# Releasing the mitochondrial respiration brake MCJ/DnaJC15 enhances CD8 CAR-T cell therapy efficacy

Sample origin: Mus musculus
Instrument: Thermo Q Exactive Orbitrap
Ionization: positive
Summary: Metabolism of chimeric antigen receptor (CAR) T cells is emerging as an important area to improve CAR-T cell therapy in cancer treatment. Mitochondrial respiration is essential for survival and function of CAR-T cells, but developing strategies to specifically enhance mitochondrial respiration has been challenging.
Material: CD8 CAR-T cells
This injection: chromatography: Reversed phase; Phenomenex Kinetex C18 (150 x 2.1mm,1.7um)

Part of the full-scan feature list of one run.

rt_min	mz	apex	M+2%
0.03	89.507	7.9e6	-
0.03	113.964	1.8e6	-
0.04	89.507	8.0e6	-
0.04	110.020	2.7e6	-
0.05	98.512	6.9e6	-
0.06	113.964	1.8e6	-
0.08	81.521	2.8e6	-
0.08	111.020	1.3e6	-
0.09	90.526	3.3e6	-
0.10	89.507	6.1e6	-
0.10	98.512	5.5e6	-
0.10	90.526	3.0e6	-
0.10	81.521	2.8e6	-
0.13	89.507	5.9e6	-
0.13	90.526	3.3e6	-
0.13	182.985	1.5e6	-
0.13	81.521	2.8e6	-
0.14	110.020	2.0e6	-
0.16	89.507	5.8e6	-
0.16	90.526	3.3e6	-
0.17	81.521	2.9e6	-
0.20	90.526	3.3e6	-
0.20	81.521	2.8e6	-
0.20	111.020	1.3e6	-
0.21	89.507	5.4e6	-
0.22	81.521	2.7e6	-
0.22	110.020	1.9e6	-
0.25	81.521	2.7e6	-
0.26	110.020	1.9e6	-
0.30	81.521	2.7e6	-
0.30	110.020	1.9e6	-
0.30	89.507	5.5e6	-
0.31	98.512	5.1e6	-
0.31	90.526	3.3e6	-
0.32	81.521	2.7e6	-
0.33	89.507	5.3e6	-
0.35	90.526	3.3e6	-
0.35	81.521	2.8e6	-
0.36	90.526	3.4e6	-
0.36	81.521	2.6e6	-
0.38	81.521	2.8e6	-
0.43	89.507	5.2e6	-
0.44	90.526	3.2e6	-
0.44	81.521	2.6e6	-
0.44	90.526	3.3e6	-
0.46	110.020	1.7e6	-
0.47	98.512	4.6e6	-
0.49	89.507	5.1e6	-
0.49	98.512	4.9e6	-
0.49	158.003	2.6e6	-
0.52	90.526	3.2e6	-
0.52	81.521	2.7e6	-
0.53	89.507	4.9e6	-
0.53	90.526	3.2e6	-
0.53	110.020	1.7e6	-
0.54	130.008	6.1e6	-
0.54	89.507	5.3e6	-
0.54	90.526	3.2e6	-
0.54	81.521	2.8e6	-
0.54	120.024	2.6e6	-
0.55	207.985	2.1e6	-
0.55	198.001	1.3e6	-
0.56	143.040	9.2e7	-
0.56	171.034	8.5e6	-
0.56	116.976	7.7e6	-
0.57	157.998	6.0e6	-
0.57	234.469	2.8e6	-
0.58	157.995	2.5e6	-
0.58	125.003	1.2e7	-
0.58	352.432	3.9e6	-
0.58	261.969	3.6e6	-
0.58	370.443	2.0e6	-
0.58	314.948	1.8e6	-
0.58	451.901	1.3e6	-
0.59	116.976	1.3e7	-
0.59	275.966	3.4e6	-
0.59	278.456	2.1e6	-
0.59	255.924	1.7e6	-
0.59	504.894	1.6e6	-
0.59	458.417	1.3e6	-
0.59	148.018	7.9e7	-
0.59	194.966	2.6e7	2
0.59	172.018	2.6e7	-
0.59	175.018	1.2e7	-
0.59	231.979	8.6e6	-
0.59	434.930	7.5e6	-
0.59	347.440	5.6e6	-
0.59	361.438	3.6e6	-
0.59	356.446	2.8e6	-
0.59	322.443	2.7e6	-
0.59	366.430	2.5e6	-
0.59	88.981	2.4e6	-
0.59	370.914	2.2e6	-
0.59	388.925	2.1e6	-
0.59	393.917	1.9e6	-
0.59	363.927	1.9e6	-
0.59	149.014	1.7e6	-
0.59	485.941	1.6e6	-
0.59	200.766	1.5e6	-
0.59	428.898	1.5e6	-
0.59	483.909	1.4e6	-
0.59	407.914	1.4e6	-
0.59	229.490	1.4e6	-
0.59	414.901	1.3e6	-
0.59	518.915	1.3e6	-
0.60	199.029	4.0e7	-
0.60	171.034	1.7e7	-
0.60	462.925	1.5e7	3
0.60	144.043	9.3e6	-
0.60	384.935	8.8e6	-
0.60	270.974	8.8e6	-
0.60	340.453	5.3e6	-
0.60	282.469	5.1e6	-
0.60	444.915	4.9e6	-
0.60	331.448	4.9e6	-
0.60	226.987	4.1e6	-
0.60	326.456	4.1e6	-
0.60	416.920	3.2e6	-
0.60	251.959	2.8e6	-
0.60	294.448	2.7e6	-
0.60	255.453	2.7e6	-
0.60	162.045	2.6e6	-
0.60	314.961	2.3e6	-
0.60	398.909	2.1e6	-
0.60	384.912	2.1e6	-
0.60	377.925	2.0e6	-
0.60	596.905	2.0e6	-
0.60	287.461	2.0e6	-
0.60	293.977	1.9e6	-
0.60	414.430	1.8e6	-
0.60	377.430	1.8e6	-
0.60	236.977	1.7e6	-
0.60	460.907	1.7e6	-
0.60	193.029	1.6e6	-
0.60	379.957	1.6e6	-
0.60	266.948	1.6e6	-
0.60	357.944	1.6e6	-
0.60	305.943	1.6e6	-
0.60	312.459	1.5e6	-
0.60	379.919	1.5e6	-
0.60	532.889	1.5e6	-
0.60	455.914	1.5e6	-
0.60	449.412	1.4e6	-
0.60	335.932	1.4e6	-
0.60	204.950	1.4e6	-
0.60	375.906	1.4e6	-
0.60	392.962	1.3e6	-
0.60	125.003	1.4e7	-
0.60	402.946	9.4e6	-
0.60	264.458	9.1e6	-
0.60	240.972	3.4e6	-
0.60	354.922	3.2e6	-
0.60	319.940	3.1e6	-
0.60	391.427	2.8e6	-
0.60	425.962	2.8e6	-
0.60	382.422	2.2e6	-
0.60	349.930	2.1e6	-
0.60	282.940	2.1e6	-
0.60	522.904	2.0e6	-
0.60	215.479	1.9e6	-
0.60	423.906	1.8e6	-
0.60	446.909	1.8e6	-
0.60	402.922	1.7e6	-
0.60	144.036	1.7e6	-
0.60	386.930	1.6e6	-
0.60	235.992	1.5e6	-
0.60	409.438	1.4e6	-
0.60	527.897	1.2e6	-
0.61	120.024	1.2e8	1
0.61	106.992	4.3e7	-
0.61	172.018	2.6e7	-
0.61	175.018	1.3e7	-
0.61	220.471	9.8e6	-
0.61	259.466	7.2e6	-
0.61	240.985	7.0e6	-
0.61	217.982	5.1e6	-
0.61	161.050	5.0e6	-
0.61	338.930	4.5e6	-
0.61	303.453	3.5e6	-
0.61	78.997	2.7e6	-
0.61	152.998	2.7e6	-
0.61	396.419	2.5e6	-
0.61	405.425	2.4e6	-
0.61	190.029	2.4e6	-
0.61	97.008	2.3e6	-
0.61	474.904	2.0e6	-
0.61	163.018	1.7e6	-
0.61	273.965	1.7e6	-
0.61	550.899	1.7e6	-
0.61	400.433	1.7e6	-
0.61	435.414	1.5e6	-
0.61	279.979	1.5e6	-
0.61	260.464	1.5e6	-
0.61	245.977	1.5e6	-
0.61	421.912	1.5e6	-
0.61	121.008	1.4e6	-
0.61	345.446	1.3e6	-
0.61	158.003	1.4e9	1
0.61	130.008	2.8e8	2
0.61	143.040	2.2e8	-
